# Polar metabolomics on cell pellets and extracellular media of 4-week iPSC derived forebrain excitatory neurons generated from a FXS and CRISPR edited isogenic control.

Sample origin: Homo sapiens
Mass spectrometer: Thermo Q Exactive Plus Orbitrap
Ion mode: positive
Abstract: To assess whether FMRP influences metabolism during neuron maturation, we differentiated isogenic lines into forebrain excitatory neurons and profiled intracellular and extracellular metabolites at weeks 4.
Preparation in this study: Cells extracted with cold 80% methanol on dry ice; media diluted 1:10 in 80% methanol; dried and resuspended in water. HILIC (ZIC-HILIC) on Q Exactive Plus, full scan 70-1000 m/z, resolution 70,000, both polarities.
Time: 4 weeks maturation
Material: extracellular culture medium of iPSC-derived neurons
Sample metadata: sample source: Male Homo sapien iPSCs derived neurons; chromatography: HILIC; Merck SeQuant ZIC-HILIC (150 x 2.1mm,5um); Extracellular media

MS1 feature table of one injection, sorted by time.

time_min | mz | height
10.21 | 305.098 | 1.3e5
10.21 | 284.889 | 7.5e4
10.21 | 71.061 | 3.9e4
10.23 | 442.147 | 7.2e5
10.23 | 487.205 | 1.2e5
10.23 | 156.084 | 9.1e4
10.23 | 106.053 | 5.9e4
10.23 | 191.180 | 4.3e4
10.26 | 295.094 | 2.5e5
10.26 | 464.129 | 2.4e5
10.26 | 313.104 | 6.4e4
10.26 | 168.123 | 4.9e4
10.28 | 167.154 | 6.4e4
10.28 | 313.176 | 5.9e4
10.28 | 398.265 | 5.2e4
10.28 | 187.144 | 3.9e4
10.31 | 98.097 | 4.4e5
10.31 | 186.912 | 1.0e5
10.31 | 322.965 | 5.8e4
10.33 | 134.118 | 1.7e5
10.33 | 129.139 | 1.6e5
10.33 | 120.973 | 7.2e4
10.33 | 398.232 | 4.9e4
10.33 | 209.154 | 4.8e4
10.33 | 132.056 | 4.7e4
10.33 | 311.269 | 4.0e4
10.36 | 164.930 | 4.1e5
10.36 | 223.955 | 1.3e5
10.36 | 536.165 | 5.6e4
10.36 | 239.932 | 5.0e4
10.36 | 215.158 | 5.0e4
10.36 | 135.117 | 4.7e4
10.36 | 113.060 | 3.7e4
10.38 | 175.144 | 3.0e5
10.38 | 144.928 | 1.6e5
10.38 | 74.095 | 6.9e4
10.38 | 304.161 | 5.4e4
10.38 | 226.904 | 5.0e4
10.38 | 209.190 | 4.0e4
10.38 | 121.084 | 3.7e4
10.40 | 220.925 | 2.6e5
10.40 | 222.921 | 7.9e4
10.40 | 173.165 | 4.9e4
10.40 | 236.899 | 4.6e4
10.40 | 182.081 | 4.2e4
10.40 | 87.045 | 4.1e4
10.40 | 185.165 | 4.1e4
10.40 | 298.903 | 3.8e4
10.40 | 213.094 | 3.6e4
10.43 | 128.954 | 5.4e5
10.43 | 201.973 | 1.4e5
10.43 | 217.950 | 1.2e5
10.43 | 186.944 | 6.5e4
10.43 | 160.181 | 5.3e4
10.43 | 280.984 | 5.2e4
10.43 | 175.119 | 4.9e4
10.43 | 83.050 | 3.7e4
10.43 | 145.934 | 2.8e4
10.45 | 323.145 | 6.9e5
10.45 | 139.018 | 6.2e5
10.45 | 367.109 | 7.0e4
10.45 | 235.181 | 3.7e4
10.45 | 75.058 | 3.5e4
10.48 | 345.127 | 2.0e5
10.48 | 242.907 | 9.7e4
10.48 | 122.007 | 9.0e4
10.48 | 106.052 | 5.4e4
10.48 | 314.269 | 4.5e4
10.52 | 111.069 | 4.7e4
10.52 | 225.196 | 3.5e4
10.55 | 188.176 | 2.2e5
10.55 | 278.988 | 1.1e5
10.55 | 156.072 | 8.8e4
10.55 | 257.006 | 7.8e4
10.55 | 156.948 | 7.2e4
10.55 | 174.998 | 6.8e4
10.55 | 205.004 | 5.3e4
10.55 | 261.952 | 5.0e4
10.55 | 429.279 | 5.0e4
10.55 | 82.053 | 4.6e4
10.55 | 89.060 | 4.1e4
10.55 | 133.101 | 4.1e4
10.55 | 276.907 | 3.6e4
10.55 | 192.175 | 3.5e4
10.57 | 300.969 | 1.1e5
10.57 | 217.007 | 7.2e4
10.57 | 134.967 | 6.2e4
10.57 | 192.138 | 3.9e4
10.57 | 206.190 | 3.7e4
10.60 | 204.148 | 8.1e4
10.60 | 158.129 | 5.7e4
10.62 | 262.897 | 8.1e4
10.62 | 383.217 | 5.2e4
10.65 | 180.894 | 9.2e4
10.65 | 182.118 | 5.0e4
10.65 | 172.112 | 4.9e4
10.65 | 149.096 | 3.5e4
10.65 | 76.040 | 3.4e4
10.65 | 184.108 | 3.0e4
10.65 | 98.080 | 2.9e4
10.67 | 224.979 | 1.2e5
10.67 | 158.913 | 1.2e5
10.67 | 106.052 | 6.3e4
10.67 | 322.946 | 5.3e4
10.67 | 188.107 | 3.2e4
10.69 | 142.939 | 5.9e5
10.69 | 183.965 | 3.5e5
10.69 | 285.964 | 2.8e5
10.69 | 613.160 | 1.5e5
10.69 | 405.913 | 1.4e5
10.69 | 218.975 | 5.7e4
10.69 | 137.065 | 4.1e4
10.69 | 216.123 | 4.0e4
10.69 | 136.112 | 4.0e4
10.69 | 145.986 | 3.7e4
10.72 | 189.091 | 2.3e5
10.72 | 224.112 | 1.9e5
10.72 | 155.082 | 1.5e5
10.72 | 309.040 | 1.4e5
10.72 | 140.038 | 1.2e5
10.72 | 212.084 | 8.4e4
10.72 | 213.094 | 8.1e4
10.72 | 257.932 | 7.6e4
10.72 | 525.862 | 5.5e4
10.72 | 164.093 | 5.1e4
10.72 | 401.869 | 5.0e4
10.72 | 548.938 | 4.7e4
10.74 | 137.983 | 1.8e5
10.74 | 212.105 | 6.7e4
10.74 | 396.914 | 6.4e4
10.74 | 470.881 | 5.6e4
10.74 | 367.970 | 4.5e4
10.74 | 176.962 | 4.1e4
10.74 | 123.117 | 3.4e4
10.77 | 252.977 | 9.9e4
10.77 | 465.926 | 6.0e4
10.77 | 391.958 | 5.2e4
10.77 | 475.836 | 3.7e4
10.77 | 452.065 | 3.5e4
10.77 | 232.170 | 3.5e4
10.79 | 133.028 | 1.1e5
10.79 | 214.099 | 9.3e4
10.79 | 248.022 | 8.2e4
10.79 | 220.916 | 7.3e4
10.79 | 292.942 | 6.9e4
10.79 | 232.118 | 6.4e4
10.79 | 223.169 | 4.9e4
10.79 | 140.118 | 4.1e4
10.79 | 293.098 | 3.4e4
10.81 | 164.128 | 2.1e5
10.81 | 212.085 | 8.9e4
10.81 | 276.965 | 8.7e4
10.81 | 212.087 | 7.8e4
10.81 | 181.988 | 5.0e4
10.81 | 228.171 | 4.8e4
10.81 | 171.077 | 4.6e4
10.81 | 311.269 | 4.4e4
10.81 | 185.165 | 4.3e4
10.81 | 153.091 | 4.3e4
10.81 | 167.107 | 4.3e4
10.81 | 243.992 | 4.1e4
10.81 | 503.868 | 4.0e4
10.81 | 424.945 | 3.3e4
10.84 | 428.989 | 9.4e4
10.84 | 195.088 | 4.8e4
10.84 | 240.143 | 4.3e4
10.84 | 150.027 | 3.9e4
10.84 | 294.118 | 3.7e4
10.84 | 113.104 | 3.6e4
10.84 | 122.060 | 3.5e4
10.84 | 241.180 | 3.5e4
10.84 | 223.154 | 3.1e4
10.86 | 166.015 | 2.7e5
10.86 | 260.001 | 8.5e4
10.86 | 173.165 | 5.0e4
10.86 | 215.094 | 4.7e4
10.86 | 200.165 | 4.6e4
10.86 | 254.175 | 3.8e4
10.86 | 112.059 | 3.7e4
10.86 | 297.242 | 3.6e4
10.86 | 398.265 | 3.4e4
10.86 | 182.081 | 3.2e4
10.89 | 223.119 | 5.6e5
10.89 | 262.888 | 5.0e5
10.89 | 428.276 | 2.0e5
10.89 | 244.024 | 1.4e5
10.89 | 382.837 | 1.4e5
10.89 | 202.997 | 1.3e5
10.89 | 278.862 | 1.2e5
10.89 | 212.106 | 8.2e4
10.89 | 257.153 | 6.1e4
10.89 | 258.110 | 5.5e4
10.89 | 358.233 | 5.4e4
10.89 | 398.811 | 5.0e4
10.89 | 150.091 | 4.8e4
10.89 | 180.138 | 4.5e4
10.89 | 300.974 | 4.5e4
10.89 | 105.074 | 4.2e4
10.89 | 103.055 | 3.2e4
10.91 | 284.197 | 2.9e5
10.91 | 284.870 | 9.2e4
10.91 | 388.181 | 8.6e4
10.91 | 223.945 | 7.8e4
10.91 | 379.897 | 5.5e4
10.91 | 168.069 | 4.9e4
10.91 | 303.913 | 4.6e4
10.91 | 354.026 | 4.4e4
10.91 | 111.044 | 3.9e4
10.91 | 144.077 | 3.4e4
10.91 | 222.105 | 3.4e4
10.91 | 135.117 | 3.3e4
10.91 | 185.129 | 2.9e4
10.94 | 164.921 | 4.2e5
10.94 | 224.979 | 1.1e5
10.94 | 180.894 | 7.9e4
10.94 | 129.055 | 4.8e4
10.94 | 178.086 | 3.7e4
10.94 | 192.138 | 3.5e4
10.96 | 280.169 | 1.1e5
10.96 | 262.897 | 9.7e4
10.96 | 326.280 | 5.7e4
10.96 | 251.096 | 5.3e4
10.96 | 117.091 | 4.6e4
10.96 | 105.034 | 3.8e4
10.96 | 340.268 | 3.4e4
10.98 | 144.982 | 7.1e5
10.98 | 297.057 | 8.9e4
10.98 | 204.913 | 5.8e4
10.98 | 256.030 | 5.5e4
10.98 | 133.076 | 4.0e4
10.98 | 234.149 | 3.8e4
11.01 | 104.071 | 5.6e5
11.01 | 236.998 | 2.2e5
11.01 | 290.269 | 5.3e4
11.01 | 143.118 | 4.8e4
11.01 | 254.175 | 4.4e4
11.01 | 178.098 | 4.1e4
11.01 | 318.893 | 3.7e4
11.01 | 120.102 | 3.6e4
11.01 | 183.113 | 3.4e4
11.01 | 209.154 | 3.3e4
11.03 | 188.176 | 1.6e5
11.03 | 157.074 | 1.1e5
11.03 | 106.053 | 7.1e4
11.03 | 162.097 | 6.9e4
11.03 | 238.180 | 4.5e4
11.03 | 252.972 | 4.3e4
11.03 | 191.180 | 4.2e4
11.08 | 182.118 | 4.3e4
11.08 | 236.899 | 4.3e4
11.08 | 108.056 | 4.2e4
11.08 | 300.984 | 4.1e4
11.08 | 113.060 | 3.9e4
11.11 | 314.269 | 4.4e4
11.11 | 209.190 | 4.1e4
11.13 | 203.007 | 2.1e5
11.13 | 203.184 | 3.9e4
11.13 | 127.062 | 2.9e4
11.15 | 139.018 | 6.4e5
11.15 | 218.984 | 9.4e4
11.15 | 164.107 | 5.9e4
11.15 | 303.921 | 4.9e4
11.15 | 398.232 | 4.3e4
11.15 | 281.164 | 4.1e4
11.15 | 170.093 | 4.0e4
11.15 | 151.035 | 3.9e4
11.15 | 149.096 | 3.5e4
11.15 | 192.175 | 3.2e4
11.18 | 164.930 | 4.2e5
11.18 | 262.907 | 1.3e5
11.18 | 300.892 | 6.0e4
11.18 | 264.889 | 4.7e4
11.18 | 176.092 | 4.5e4
11.18 | 135.117 | 4.3e4
11.18 | 168.069 | 4.2e4
11.18 | 389.345 | 4.0e4
11.18 | 142.098 | 3.8e4
11.20 | 178.059 | 3.0e5
11.20 | 244.903 | 5.7e4
11.20 | 206.190 | 4.9e4
11.20 | 133.076 | 4.4e4
11.20 | 153.091 | 4.3e4
11.20 | 244.033 | 3.9e4
11.23 | 266.143 | 1.3e5
11.23 | 201.973 | 1.2e5
11.23 | 284.889 | 5.4e4
11.23 | 209.033 | 4.1e4
11.23 | 75.058 | 3.7e4
11.25 | 142.948 | 5.4e5
11.25 | 287.121 | 1.0e5
11.25 | 242.999 | 7.1e4
11.25 | 226.904 | 6.0e4
11.25 | 280.984 | 5.7e4
11.25 | 121.084 | 4.4e4
11.25 | 261.952 | 3.9e4
11.25 | 83.050 | 2.9e4
11.27 | 189.160 | 7.7e5
11.27 | 242.907 | 9.6e4
11.27 | 200.041 | 6.9e4
11.27 | 205.004 | 4.4e4
11.27 | 209.154 | 4.0e4
11.27 | 173.092 | 3.8e4
11.30 | 220.925 | 2.3e5
11.30 | 161.092 | 4.5e4
11.30 | 202.886 | 3.8e4
11.32 | 217.950 | 9.0e4
11.32 | 239.932 | 6.0e4
11.32 | 158.922 | 5.8e4
11.32 | 340.884 | 5.6e4
11.32 | 114.105 | 4.4e4
11.32 | 117.091 | 4.4e4
11.32 | 188.107 | 3.8e4
11.35 | 285.181 | 4.4e4
11.35 | 309.103 | 3.8e4
11.35 | 192.102 | 3.7e4
11.35 | 126.103 | 3.2e4
11.37 | 88.074 | 4.7e4
11.37 | 150.027 | 4.5e4
11.37 | 183.113 | 4.2e4
11.37 | 340.268 | 3.5e4
11.40 | 183.975 | 1.5e5
11.40 | 179.093 | 5.3e4
11.40 | 429.279 | 4.7e4
11.40 | 197.009 | 4.3e4
11.40 | 232.170 | 3.5e4
11.40 | 200.237 | 3.2e4
11.42 | 105.034 | 4.1e4
11.42 | 328.296 | 3.6e4
11.44 | 116.066 | 5.4e4
11.44 | 170.081 | 5.3e4
11.44 | 301.023 | 4.5e4
11.44 | 117.068 | 3.4e4
11.44 | 107.086 | 3.3e4
11.47 | 97.065 | 4.0e4
11.47 | 319.002 | 3.9e4
11.47 | 98.080 | 2.7e4
11.49 | 195.059 | 1.4e5
11.49 | 344.185 | 1.0e5
11.49 | 235.052 | 8.0e4
11.49 | 71.069 | 5.8e4
11.49 | 272.186 | 5.1e4
11.49 | 228.171 | 4.6e4
11.49 | 107.071 | 4.4e4
11.49 | 209.165 | 4.3e4
11.49 | 213.094 | 4.1e4
11.49 | 132.056 | 3.8e4
11.49 | 176.092 | 3.5e4
11.49 | 122.060 | 3.4e4
11.52 | 177.061 | 3.1e5
11.52 | 217.054 | 1.5e5
11.52 | 155.079 | 1.2e5
11.52 | 297.020 | 8.5e4
11.52 | 354.205 | 7.6e4
11.52 | 275.038 | 7.6e4
11.52 | 134.094 | 5.2e4
11.52 | 283.025 | 4.9e4
11.54 | 177.087 | 2.3e5
11.54 | 196.093 | 9.6e4
11.54 | 275.026 | 4.0e4
11.54 | 222.149 | 3.8e4
11.54 | 178.086 | 3.5e4
11.59 | 70.066 | 6.8e5
11.59 | 226.180 | 4.4e4
11.59 | 234.149 | 4.2e4
11.59 | 126.077 | 3.1e4
11.61 | 192.102 | 4.0e4
11.61 | 83.050 | 3.7e4
11.61 | 112.040 | 3.6e4
11.61 | 96.056 | 3.5e4
11.61 | 164.093 | 3.4e4
11.61 | 174.149 | 3.3e4
11.64 | 191.139 | 5.0e5
11.64 | 174.113 | 1.0e5
11.64 | 383.217 | 4.8e4
11.64 | 182.024 | 3.8e4
11.64 | 121.101 | 3.6e4
11.66 | 190.138 | 4.8e4
11.66 | 136.112 | 4.6e4
11.66 | 195.088 | 4.5e4
11.66 | 239.106 | 4.3e4
11.66 | 212.085 | 4.2e4
11.66 | 153.077 | 3.7e4
11.66 | 179.093 | 3.5e4
11.66 | 536.165 | 3.2e4
11.69 | 144.982 | 6.4e5
11.69 | 157.170 | 8.6e4
11.69 | 167.107 | 5.1e4
11.69 | 195.138 | 4.8e4
11.69 | 126.103 | 3.9e4
11.69 | 162.097 | 3.7e4
11.69 | 144.077 | 3.3e4
11.71 | 309.227 | 4.8e4
11.71 | 160.116 | 4.6e4
11.71 | 232.170 | 4.2e4
11.71 | 264.889 | 2.9e4
11.74 | 189.135 | 7.1e5
11.74 | 104.071 | 5.0e5
11.74 | 172.112 | 5.6e4
11.74 | 106.053 | 4.9e4
11.74 | 192.138 | 4.0e4
